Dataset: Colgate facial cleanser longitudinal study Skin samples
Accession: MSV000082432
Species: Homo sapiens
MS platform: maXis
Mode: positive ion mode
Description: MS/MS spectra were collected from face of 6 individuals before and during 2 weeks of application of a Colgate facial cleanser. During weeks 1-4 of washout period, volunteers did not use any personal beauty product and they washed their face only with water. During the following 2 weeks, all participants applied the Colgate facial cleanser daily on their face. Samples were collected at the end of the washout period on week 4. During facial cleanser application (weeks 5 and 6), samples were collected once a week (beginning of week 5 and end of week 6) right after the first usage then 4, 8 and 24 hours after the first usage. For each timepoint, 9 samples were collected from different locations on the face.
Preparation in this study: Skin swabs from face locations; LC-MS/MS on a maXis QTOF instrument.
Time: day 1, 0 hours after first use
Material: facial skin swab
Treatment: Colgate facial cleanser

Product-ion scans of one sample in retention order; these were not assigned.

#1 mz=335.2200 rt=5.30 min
> [135.087,48]
> [143.104,62]
> [156.115,53]
> [170.087,62]
> [175.099,55]
> [209.160,54]
> [217.159,46]
> [220.140,70]
> [260.131,88]
> [277.187,60]
> [300.193,72]
> [305.214,63]
> [319.203,85]
> [335.222,999]

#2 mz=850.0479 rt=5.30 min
> [181.054,37]
> [236.960,38]
> [245.941,44]
> [247.939,43]
> [273.903,34]
> [299.163,270]
> [300.169,36]
> [563.975,50]
> [655.978,148]
> [675.977,128]
> [808.003,999]
> [809.011,171]
> [810.000,68]
> [850.047,454]

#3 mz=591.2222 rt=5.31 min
> [137.056,586]
> [163.072,335]
> [203.107,568]
> [204.122,297]
> [225.078,339]
> [247.060,999]
> [249.146,300]
> [299.165,508]
> [327.162,328]
> [333.142,395]
> [375.207,321]
> [537.304,427]
> [589.333,395]
> [589.368,321]

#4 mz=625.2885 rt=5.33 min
> [128.082,105]
> [335.225,109]
> [413.973,102]
> [445.318,170]
> [446.317,121]
> [455.987,102]
> [527.320,322]
> [528.320,115]
> [622.026,999]
> [622.389,117]
> [623.032,208]
> [623.043,238]
> [623.368,119]
> [625.288,162]

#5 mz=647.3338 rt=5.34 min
> [133.082,299]
> [177.110,301]
> [205.124,244]
> [225.001,999]
> [229.218,538]
> [269.029,263]
> [273.244,282]
> [283.173,258]
> [335.219,690]
> [357.091,698]
> [467.350,326]
> [507.182,809]
> [645.419,323]
> [647.336,524]

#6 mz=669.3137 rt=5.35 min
> [143.107,129]
> [187.148,122]
> [223.108,122]
> [223.132,200]
> [227.127,140]
> [387.174,152]
> [394.228,130]
> [489.344,985]
> [490.336,135]
> [571.348,999]
> [572.345,253]
> [590.362,159]
> [653.371,141]
> [669.314,858]

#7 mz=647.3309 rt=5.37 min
> [99.043,317]
> [179.073,300]
> [193.086,445]
> [221.135,289]
> [225.006,999]
> [229.214,359]
> [235.136,293]
> [273.239,235]
> [305.215,505]
> [335.215,682]
> [467.357,345]
> [631.396,242]
> [645.403,254]
> [647.332,282]

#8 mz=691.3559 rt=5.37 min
> [143.034,395]
> [225.007,991]
> [227.164,287]
> [229.214,356]
> [273.243,696]
> [283.221,245]
> [313.057,527]
> [349.119,287]
> [371.231,266]
> [451.240,280]
> [511.379,287]
> [551.202,427]
> [647.307,235]
> [691.358,999]

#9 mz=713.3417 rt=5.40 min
> [193.070,79]
> [309.211,102]
> [333.179,141]
> [367.241,98]
> [396.238,79]
> [533.366,600]
> [534.370,261]
> [615.371,868]
> [616.375,209]
> [633.391,255]
> [635.371,80]
> [694.432,79]
> [711.393,190]
> [713.339,999]

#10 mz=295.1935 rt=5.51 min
> [92.059,263]
> [109.100,509]
> [123.041,252]
> [153.094,333]
> [163.111,245]
> [167.150,252]
> [171.100,252]
> [221.184,252]
> [233.143,271]
> [276.201,366]
> [277.174,333]
> [277.218,435]
> [293.156,256]
> [293.209,999]

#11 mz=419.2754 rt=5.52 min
> [133.062,160]
> [141.016,159]
> [173.134,122]
> [180.107,122]
> [229.157,122]
> [233.156,168]
> [253.141,206]
> [259.158,130]
> [336.241,132]
> [383.266,172]
> [399.246,109]
> [407.091,128]
> [417.259,214]
> [419.274,999]

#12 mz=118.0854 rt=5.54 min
> [100.076,151]
> [118.084,999]

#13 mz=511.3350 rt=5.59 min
> [127.108,119]
> [161.101,130]
> [171.112,173]
> [173.136,156]
> [221.114,167]
> [302.139,113]
> [318.185,111]
> [325.206,172]
> [473.231,161]
> [491.326,208]
> [491.372,116]
> [493.275,126]
> [508.339,130]
> [511.332,999]

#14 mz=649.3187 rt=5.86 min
> [133.085,21]
> [177.111,43]
> [243.234,21]
> [287.258,18]
> [297.232,20]
> [298.240,21]
> [337.104,20]
> [415.257,22]
> [529.372,104]
> [530.366,29]
> [569.426,195]
> [570.428,48]
> [571.427,30]
> [649.320,999]

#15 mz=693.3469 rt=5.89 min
> [177.110,75]
> [243.232,41]
> [283.169,46]
> [310.193,39]
> [337.116,48]
> [423.227,42]
> [531.797,42]
> [573.397,122]
> [574.401,63]
> [592.413,38]
> [613.452,375]
> [614.451,52]
> [691.410,40]
> [693.346,999]

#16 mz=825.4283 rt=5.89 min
> [193.126,39]
> [199.203,30]
> [283.166,28]
> [705.479,133]
> [706.484,27]
> [707.482,41]
> [723.482,59]
> [724.486,52]
> [725.490,32]
> [745.531,116]
> [746.533,40]
> [822.487,32]
> [823.472,31]
> [825.425,999]

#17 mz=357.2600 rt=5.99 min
> [135.117,41]
> [151.111,37]
> [163.074,85]
> [177.124,42]
> [200.119,49]
> [203.128,101]
> [231.157,37]
> [250.250,72]
> [293.082,37]
> [295.218,40]
> [296.292,39]
> [321.245,37]
> [355.251,40]
> [357.259,999]

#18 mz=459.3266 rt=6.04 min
> [101.068,63]
> [111.077,62]
> [143.102,84]
> [203.178,84]
> [235.134,81]
> [243.131,62]
> [244.216,65]
> [308.215,74]
> [347.240,67]
> [363.307,160]
> [416.264,67]
> [442.306,96]
> [457.288,130]
> [459.324,999]

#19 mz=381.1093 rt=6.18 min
> [91.053,289]
> [100.080,248]
> [109.101,201]
> [125.096,173]
> [139.074,204]
> [141.038,239]
> [148.123,179]
> [181.117,173]
> [209.133,192]
> [223.099,210]
> [227.138,201]
> [239.135,176]
> [264.275,192]
> [381.113,999]

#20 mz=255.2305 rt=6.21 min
> [93.073,310]
> [99.122,257]
> [101.056,288]
> [121.100,248]
> [135.121,225]
> [164.148,310]
> [171.168,261]
> [179.111,234]
> [179.136,288]
> [183.181,257]
> [185.154,306]
> [199.172,382]
> [219.213,999]
> [237.221,954]

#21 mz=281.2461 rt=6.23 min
> [83.083,256]
> [85.101,153]
> [97.101,163]
> [109.100,195]
> [139.142,185]
> [171.135,198]
> [179.148,207]
> [185.151,183]
> [221.228,165]
> [225.186,151]
> [245.225,280]
> [263.235,999]
> [264.236,253]
> [281.244,507]

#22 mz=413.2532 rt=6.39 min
> [93.070,127]
> [99.042,146]
> [135.083,139]
> [171.119,99]
> [175.147,104]
> [201.134,101]
> [211.180,125]
> [240.150,104]
> [272.073,109]
> [272.219,106]
> [333.296,151]
> [353.273,109]
> [396.431,147]
> [413.251,999]

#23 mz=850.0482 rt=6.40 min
> [175.993,77]
> [227.925,118]
> [245.945,68]
> [299.932,73]
> [319.930,76]
> [487.324,74]
> [544.970,78]
> [655.998,79]
> [675.982,102]
> [808.005,999]
> [809.008,276]
> [810.011,86]
> [847.540,78]
> [850.057,431]

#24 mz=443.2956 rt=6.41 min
> [95.075,220]
> [110.101,212]
> [183.117,265]
> [185.123,216]
> [204.068,246]
> [226.157,488]
> [233.168,242]
> [237.159,272]
> [243.086,220]
> [287.154,212]
> [294.209,204]
> [441.298,257]
> [441.327,632]
> [443.300,999]

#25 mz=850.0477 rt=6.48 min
> [228.912,86]
> [245.934,98]
> [319.927,98]
> [320.161,87]
> [324.323,157]
> [383.181,71]
> [431.948,105]
> [675.973,98]
> [808.002,999]
> [808.999,135]
> [810.021,89]
> [847.516,89]
> [848.489,89]
> [850.051,503]

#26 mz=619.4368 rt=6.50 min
> [123.117,19]
> [177.091,19]
> [232.131,19]
> [250.151,19]
> [267.933,32]
> [278.223,18]
> [293.236,23]
> [309.191,18]
> [383.291,21]
> [573.363,25]
> [604.395,19]
> [617.389,35]
> [617.419,32]
> [619.436,999]

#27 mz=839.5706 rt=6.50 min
> [165.106,21]
> [184.080,17]
> [259.102,17]
> [293.205,18]
> [353.165,24]
> [441.270,23]
> [507.334,17]
> [529.366,19]
> [545.274,33]
> [658.412,16]
> [805.505,17]
> [836.622,21]
> [837.549,17]
> [839.566,999]

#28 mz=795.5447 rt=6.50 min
> [85.061,12]
> [135.118,12]
> [177.115,22]
> [181.127,11]
> [207.098,12]
> [267.167,12]
> [277.181,16]
> [330.336,16]
> [393.212,13]
> [733.474,11]
> [791.603,11]
> [792.467,22]
> [793.490,28]
> [795.545,999]

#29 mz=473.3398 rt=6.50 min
> [85.102,118]
> [133.085,169]
> [135.112,118]
> [145.085,142]
> [163.073,131]
> [177.112,103]
> [279.238,103]
> [308.254,109]
> [367.304,87]
> [437.341,95]
> [457.324,148]
> [471.308,103]
> [471.336,149]
> [473.343,999]

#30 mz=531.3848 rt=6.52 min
> [153.097,27]
> [161.092,44]
> [199.144,25]
> [233.077,40]
> [241.200,26]
> [261.126,26]
> [287.196,30]
> [359.264,24]
> [431.271,34]
> [451.356,28]
> [452.326,27]
> [512.372,25]
> [529.347,143]
> [531.384,999]

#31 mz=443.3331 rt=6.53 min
> [133.085,58]
> [135.115,53]
> [149.094,49]
> [149.135,80]
> [161.130,43]
> [163.148,41]
> [210.154,37]
> [268.227,37]
> [287.204,43]
> [293.214,41]
> [301.708,48]
> [424.275,37]
> [441.319,56]
> [443.336,999]

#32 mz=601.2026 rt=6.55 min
> [187.149,22]
> [213.148,25]
> [221.147,21]
> [222.149,24]
> [227.128,24]
> [233.076,152]
> [279.160,27]
> [381.091,68]
> [415.245,34]
> [479.165,33]
> [598.460,37]
> [599.346,63]
> [599.442,33]
> [601.204,999]

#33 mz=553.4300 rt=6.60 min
> [133.084,592]
> [157.103,83]
> [177.112,550]
> [221.135,106]
> [227.241,88]
> [271.264,185]
> [283.176,75]
> [315.288,92]
> [327.206,74]
> [371.229,166]
> [408.213,85]
> [551.335,129]
> [551.373,83]
> [553.436,999]

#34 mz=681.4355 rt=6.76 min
> [143.107,45]
> [210.144,25]
> [263.198,26]
> [325.197,33]
> [351.247,163]
> [352.254,28]
> [453.334,28]
> [471.241,35]
> [493.331,80]
> [494.325,37]
> [678.470,76]
> [678.517,46]
> [679.440,123]
> [681.432,999]

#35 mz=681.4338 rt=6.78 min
> [165.094,28]
> [219.116,52]
> [227.126,43]
> [325.197,30]
> [351.251,137]
> [352.250,30]
> [445.228,88]
> [449.303,33]
> [493.318,29]
> [677.478,49]
> [678.487,64]
> [679.433,38]
> [679.482,49]
> [681.432,999]

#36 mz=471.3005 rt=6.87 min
> [89.058,48]
> [111.118,34]
> [195.123,297]
> [391.341,999]
> [392.343,205]

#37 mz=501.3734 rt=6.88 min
> [123.082,38]
> [195.107,44]
> [203.122,36]
> [211.248,50]
> [233.175,41]
> [249.103,50]
> [266.180,39]
> [312.256,40]
> [313.274,36]
> [342.220,37]
> [349.193,35]
> [371.192,39]
> [499.388,168]
> [501.376,999]

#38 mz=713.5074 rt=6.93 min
> [177.112,60]
> [255.232,999]
> [256.235,149]
> [713.500,154]

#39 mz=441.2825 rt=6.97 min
> [143.065,11]
> [147.112,12]
> [151.077,14]
> [231.081,24]
> [237.149,14]
> [281.141,12]
> [285.204,11]
> [293.216,11]
> [299.258,11]
> [313.262,15]
> [361.332,11]
> [423.316,17]
> [439.286,11]
> [441.283,999]

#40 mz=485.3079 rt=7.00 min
> [127.153,18]
> [263.048,55]
> [275.106,78]
> [319.109,42]
> [375.172,93]
> [376.177,19]
> [427.312,14]
> [431.235,74]
> [465.386,20]
> [466.392,12]
> [467.354,24]
> [482.401,16]
> [483.400,25]
> [485.308,999]

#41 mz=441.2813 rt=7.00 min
> [87.048,19]
> [97.061,16]
> [107.078,14]
> [120.055,15]
> [175.141,16]
> [191.144,17]
> [193.152,12]
> [233.079,21]
> [239.114,13]
> [287.273,14]
> [312.305,12]
> [404.311,13]
> [421.356,22]
> [441.282,999]

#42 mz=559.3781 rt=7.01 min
> [133.085,10]
> [177.113,12]
> [193.123,8]
> [283.168,9]
> [285.270,8]
> [331.179,7]
> [384.299,6]
> [439.335,9]
> [479.397,83]
> [480.392,23]
> [481.398,8]
> [497.397,6]
> [557.345,7]
> [559.381,999]

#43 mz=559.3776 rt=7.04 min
> [99.043,86]
> [123.082,50]
> [133.087,143]
> [177.113,111]
> [197.229,71]
> [219.180,46]
> [247.114,57]
> [283.256,57]
> [285.275,62]
> [303.167,47]
> [479.390,959]
> [480.395,246]
> [547.877,54]
> [559.382,999]

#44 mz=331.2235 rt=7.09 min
> [149.130,91]
> [151.095,162]
> [163.149,150]
> [173.133,68]
> [223.118,59]
> [235.206,107]
> [239.234,192]
> [240.214,17]
> [272.153,59]
> [313.267,204]
> [331.223,999]

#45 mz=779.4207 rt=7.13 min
> [253.159,11]
> [259.168,14]
> [659.468,97]
> [660.466,28]
> [661.473,22]
> [678.486,21]
> [679.503,16]
> [693.991,18]
> [694.993,19]
> [699.538,28]
> [700.504,12]
> [743.513,11]
> [777.494,70]
> [779.422,999]

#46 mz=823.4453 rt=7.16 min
> [97.099,38]
> [163.118,31]
> [191.109,35]
> [247.159,30]
> [273.146,36]
> [703.501,123]
> [704.518,43]
> [722.509,60]
> [723.505,40]
> [743.563,48]
> [820.515,63]
> [821.490,42]
> [821.544,66]
> [823.451,999]

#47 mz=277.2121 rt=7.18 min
> [120.040,313]
> [131.086,138]
> [138.057,381]
> [149.135,130]
> [229.987,189]
> [233.124,152]
> [237.226,121]
> [239.045,102]
> [277.209,999]

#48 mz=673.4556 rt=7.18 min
> [133.082,75]
> [159.119,92]
> [163.109,77]
> [177.122,82]
> [185.129,83]
> [200.101,74]
> [279.116,79]
> [365.136,118]
> [393.218,84]
> [433.328,79]
> [437.265,80]
> [453.354,87]
> [671.443,180]
> [673.449,999]

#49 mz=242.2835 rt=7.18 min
> [89.059,183]
> [125.054,180]
> [149.090,138]
> [165.091,111]
> [224.203,57]
> [242.281,999]

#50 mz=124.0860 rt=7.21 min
> [123.084,141]
> [123.114,78]
> [124.088,999]
> [124.582,52]

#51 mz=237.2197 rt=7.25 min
> [95.081,97]
> [111.118,273]
> [117.099,488]
> [123.120,534]
> [124.033,79]
> [149.032,329]
> [214.035,267]
> [219.212,999]
> [220.210,358]

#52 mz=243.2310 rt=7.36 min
> [93.073,137]
> [99.074,120]
> [113.126,141]
> [125.098,165]
> [143.109,189]
> [201.020,117]
> [201.194,103]
> [207.099,132]
> [207.140,129]
> [243.229,999]

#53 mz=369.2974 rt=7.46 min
> [137.131,36]
> [152.970,76]
> [175.147,53]
> [247.132,71]
> [261.251,65]
> [267.246,121]
> [293.287,75]
> [318.194,46]
> [327.323,51]
> [345.167,87]
> [354.368,37]
> [367.136,55]
> [369.296,999]

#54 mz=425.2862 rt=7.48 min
> [85.032,145]
> [131.073,112]
> [150.090,98]
> [187.097,117]
> [191.178,97]
> [233.143,126]
> [237.171,153]
> [239.239,125]
> [283.266,715]
> [389.228,101]
> [406.333,101]
> [423.260,108]
> [423.304,251]
> [425.286,999]

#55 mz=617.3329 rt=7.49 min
> [128.145,25]
> [177.107,32]
> [179.103,29]
> [317.167,42]
> [319.179,28]
> [472.376,25]
> [497.385,82]
> [537.440,217]
> [538.442,39]
> [539.446,26]
> [598.337,26]
> [615.369,113]
> [615.418,65]
> [617.330,999]

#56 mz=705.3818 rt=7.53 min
> [133.087,13]
> [167.107,21]
> [177.112,19]
> [184.080,12]
> [221.142,23]
> [239.090,15]
> [283.113,21]
> [585.436,77]
> [586.434,33]
> [625.491,54]
> [626.492,34]
> [702.437,13]
> [703.434,22]
> [705.382,999]

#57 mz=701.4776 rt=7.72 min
> [147.120,65]
> [191.069,69]
> [215.146,53]
> [229.142,53]
> [271.159,53]
> [281.250,56]
> [314.272,60]
> [339.289,62]
> [439.375,69]
> [481.344,54]
> [681.503,56]
> [698.472,102]
> [699.471,122]
> [701.482,999]

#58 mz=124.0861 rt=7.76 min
> [107.058,74]
> [124.086,999]

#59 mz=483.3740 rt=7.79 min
> [87.041,33]
> [98.107,57]
> [125.096,68]
> [137.128,75]
> [183.138,39]
> [207.100,47]
> [267.121,32]
> [377.094,44]
> [398.223,30]
> [437.312,31]
> [450.301,41]
> [463.381,39]
> [481.353,458]
> [483.378,999]

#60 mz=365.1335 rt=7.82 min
> [93.069,97]
> [97.097,90]
> [176.969,43]
> [203.124,53]
> [207.062,72]
> [244.100,61]
> [279.029,62]
> [307.151,48]
> [307.293,66]
> [332.202,55]
> [347.320,53]
> [363.213,47]
> [363.297,114]
> [365.131,999]

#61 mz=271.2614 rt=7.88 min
> [97.100,803]
> [111.115,607]
> [188.113,999]
> [229.216,321]
> [252.225,785]
> [254.247,714]

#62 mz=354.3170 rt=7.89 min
> [153.123,233]
> [211.212,230]
> [229.094,139]
> [247.241,142]
> [297.257,150]
> [314.295,204]
> [331.304,882]
> [332.298,387]
> [337.175,186]
> [337.202,259]
> [349.315,193]
> [352.213,193]
> [352.261,160]
> [354.318,999]

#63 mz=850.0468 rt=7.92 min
> [181.130,81]
> [219.140,97]
> [225.145,112]
> [359.945,87]
> [368.385,86]
> [395.244,90]
> [435.327,91]
> [451.949,133]
> [481.314,77]
> [675.979,111]
> [808.000,999]
> [847.562,194]
> [848.532,98]
> [850.049,467]

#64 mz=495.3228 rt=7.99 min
> [99.046,158]
> [133.084,298]
> [141.098,164]
> [165.128,148]
> [203.100,156]
> [263.171,187]
> [311.295,999]
> [312.294,441]
> [453.328,373]
> [454.337,152]
> [476.382,140]
> [493.335,187]
> [493.374,300]
> [495.319,429]

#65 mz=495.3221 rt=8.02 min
> [98.984,688]
> [111.115,244]
> [129.085,244]
> [191.101,377]
> [219.159,285]
> [267.270,241]
> [311.293,999]
> [312.301,371]
> [314.251,247]
> [453.328,859]
> [454.345,250]
> [461.338,257]
> [462.443,244]
> [493.348,555]

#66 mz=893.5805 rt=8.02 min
> [155.107,94]
> [160.085,61]
> [168.101,61]
> [225.151,57]
> [285.269,69]
> [331.178,115]
> [443.279,60]
> [463.327,83]
> [629.411,95]
> [835.571,166]
> [890.556,75]
> [890.610,63]
> [891.560,87]
> [893.576,999]

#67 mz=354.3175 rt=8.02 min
> [81.069,127]
> [97.103,137]
> [116.970,145]
> [180.126,145]
> [181.165,162]
> [209.185,165]
> [211.132,142]
> [239.083,162]
> [280.270,170]
> [307.263,200]
> [313.285,155]
> [331.300,989]
> [349.317,207]
> [354.320,999]

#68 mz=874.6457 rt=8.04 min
> [227.200,30]
> [262.251,33]
> [311.293,999]
> [312.295,176]
> [813.584,39]
> [874.647,558]

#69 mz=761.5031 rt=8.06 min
> [101.060,19]
> [109.100,21]
> [302.217,19]
> [319.137,22]
> [333.192,20]
> [425.334,19]
> [451.210,23]
> [477.232,20]
> [561.272,22]
> [703.499,90]
> [704.503,62]
> [759.487,40]
> [759.542,32]
> [761.503,999]

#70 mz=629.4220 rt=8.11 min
> [149.131,9]
> [229.079,9]
> [233.187,8]
> [243.207,8]
> [283.172,12]
> [305.156,15]
> [347.212,9]
> [363.158,53]
> [364.166,13]
> [427.349,9]
> [571.418,74]
> [572.427,31]
> [626.450,8]
> [629.423,999]

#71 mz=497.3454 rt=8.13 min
> [110.096,40]
> [133.101,54]
> [139.072,47]
> [195.099,38]
> [221.162,40]
> [223.137,37]
> [243.128,37]
> [280.156,37]
> [328.202,40]
> [481.479,51]
> [494.356,63]
> [495.222,51]
> [495.354,132]
> [497.345,999]

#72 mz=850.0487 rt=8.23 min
> [110.070,88]
> [175.135,95]
> [193.176,100]
> [253.112,100]
> [319.937,88]
> [389.104,88]
> [471.964,110]
> [543.969,122]
> [750.548,99]
> [808.003,999]
> [809.008,125]
> [847.568,243]
> [848.520,94]
> [850.050,477]

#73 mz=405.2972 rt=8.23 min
> [95.083,121]
> [123.111,33]
> [135.110,28]
> [149.062,121]
> [171.134,57]
> [187.153,105]
> [289.203,64]
> [299.219,74]
> [343.300,44]
> [345.177,79]
> [403.251,80]
> [405.294,999]

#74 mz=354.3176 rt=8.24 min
> [99.058,200]
> [111.068,261]
> [123.112,172]
> [131.089,227]
> [169.124,218]
> [171.117,169]
> [263.272,261]
> [289.245,169]
> [303.031,151]
> [307.279,151]
> [319.329,148]
> [327.285,105]
> [331.300,999]
> [352.216,123]

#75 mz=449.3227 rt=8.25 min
> [98.982,74]
> [131.084,73]
> [145.099,96]
> [167.068,78]
> [177.116,135]
> [183.174,171]
> [391.149,69]
> [391.342,73]
> [430.351,77]
> [432.102,77]
> [434.371,81]
> [447.228,92]
> [447.305,113]
> [449.328,999]

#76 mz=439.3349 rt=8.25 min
> [85.026,60]
> [95.052,77]
> [95.081,60]
> [109.103,81]
> [173.133,63]
> [183.141,86]
> [229.201,69]
> [255.223,67]
> [327.260,58]
> [377.234,58]
> [437.163,84]
> [437.214,70]
> [437.338,150]
> [439.339,999]

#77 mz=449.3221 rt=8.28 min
> [83.082,684]
> [101.064,988]
> [157.100,543]
> [167.137,597]
> [175.150,500]
> [183.030,521]
> [183.179,826]
> [193.121,999]
> [229.191,684]
> [300.266,434]
> [415.365,478]
> [429.363,521]
> [431.076,565]
> [433.357,489]

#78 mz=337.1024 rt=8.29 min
> [95.090,97]
> [100.046,114]
> [109.063,132]
> [123.041,84]
> [142.166,115]
> [232.148,66]
> [275.278,86]
> [298.314,76]
> [303.178,81]
> [321.279,188]
> [335.101,72]
> [335.183,153]
> [335.228,86]
> [337.100,999]

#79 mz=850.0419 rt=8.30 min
> [87.044,147]
> [249.146,182]
> [317.935,93]
> [337.946,155]
> [543.963,99]
> [563.979,133]
> [593.052,96]
> [675.976,130]
> [749.541,118]
> [808.009,999]
> [808.991,152]
> [810.025,102]
> [847.552,220]
> [850.046,716]

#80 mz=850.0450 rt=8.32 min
> [149.092,92]
> [166.086,88]
> [280.168,89]
> [299.925,96]
> [317.941,96]
> [440.384,91]
> [455.325,100]
> [523.302,88]
> [675.982,96]
> [677.964,94]
> [808.003,999]
> [808.993,222]
> [847.581,133]
> [850.048,936]

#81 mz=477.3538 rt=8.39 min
> [121.099,38]
> [129.090,37]
> [139.113,36]
> [175.154,39]
> [185.128,31]
> [189.059,30]
> [191.105,39]
> [193.125,30]
> [201.122,28]
> [443.326,58]
> [459.324,29]
> [475.343,78]
> [475.413,31]
> [477.352,999]

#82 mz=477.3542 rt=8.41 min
> [95.087,46]
> [123.086,53]
> [179.066,32]
> [209.156,57]
> [217.125,34]
> [229.160,35]
> [233.185,34]
> [305.217,24]
> [377.292,44]
> [390.374,34]
> [426.378,38]
> [458.317,27]
> [475.342,34]
> [477.355,999]

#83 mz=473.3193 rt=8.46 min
> [86.093,108]
> [97.099,109]
> [217.137,126]
> [249.067,327]
> [250.077,114]
> [305.129,409]
> [306.140,149]
> [308.261,111]
> [361.189,999]
> [362.195,406]
> [417.255,505]
> [418.255,201]
> [471.331,269]
> [473.322,817]

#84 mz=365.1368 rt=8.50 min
> [109.100,999]
> [177.123,799]
> [185.133,891]
> [201.176,722]
> [209.074,768]
> [221.117,983]
> [225.211,799]
> [235.203,384]
> [267.158,369]
> [271.241,615]
> [284.298,569]
> [294.119,645]
> [319.181,307]

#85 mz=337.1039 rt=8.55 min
> [111.080,79]
> [149.133,68]
> [161.092,158]
> [181.159,106]
> [184.072,51]
> [207.145,44]
> [211.174,45]
> [285.185,39]
> [321.310,89]
> [335.172,69]
> [335.268,35]
> [337.104,999]

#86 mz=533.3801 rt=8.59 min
> [157.121,26]
> [251.042,26]
> [252.248,24]
> [255.130,25]
> [263.234,30]
> [264.160,27]
> [275.137,38]
> [275.195,23]
> [303.284,36]
> [350.246,27]
> [416.166,23]
> [531.366,72]
> [531.429,31]
> [533.379,999]

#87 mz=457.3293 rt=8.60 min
> [97.061,308]
> [143.066,154]
> [153.087,219]
> [175.129,183]
> [181.078,151]
> [183.100,180]
> [183.144,252]
> [201.086,999]
> [253.158,147]
> [277.217,151]
> [285.181,131]
> [309.320,216]
> [380.290,187]
> [455.390,315]

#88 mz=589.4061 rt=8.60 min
> [109.101,250]
> [195.140,191]
> [233.148,176]
> [239.181,255]
> [247.182,193]
> [260.277,228]
> [280.266,240]
> [307.148,198]
> [307.175,316]
> [310.302,240]
> [333.164,277]
> [574.415,176]
> [587.422,468]
> [589.412,999]

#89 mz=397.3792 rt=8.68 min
> [85.098,260]
> [95.086,196]
> [159.114,236]
> [163.116,320]
> [169.121,336]
> [187.144,228]
> [209.151,296]
> [215.026,272]
> [242.285,192]
> [253.259,204]
> [300.163,204]
> [379.318,208]
> [395.357,364]
> [397.376,999]

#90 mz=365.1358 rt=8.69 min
> [113.054,392]
> [143.107,607]
> [160.122,363]
> [191.143,399]
> [194.122,340]
> [195.124,525]
> [197.135,451]
> [225.111,422]
> [227.129,370]
> [251.234,481]
> [267.210,422]
> [321.321,999]
> [322.117,363]
> [347.216,348]

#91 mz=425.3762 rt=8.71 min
> [96.087,147]
> [97.100,260]
> [108.086,193]
> [135.117,187]
> [177.164,194]
> [180.984,151]
> [191.185,201]
> [231.210,215]
> [269.232,158]
> [277.257,172]
> [287.272,154]
> [382.206,144]
> [407.347,186]
> [425.372,999]
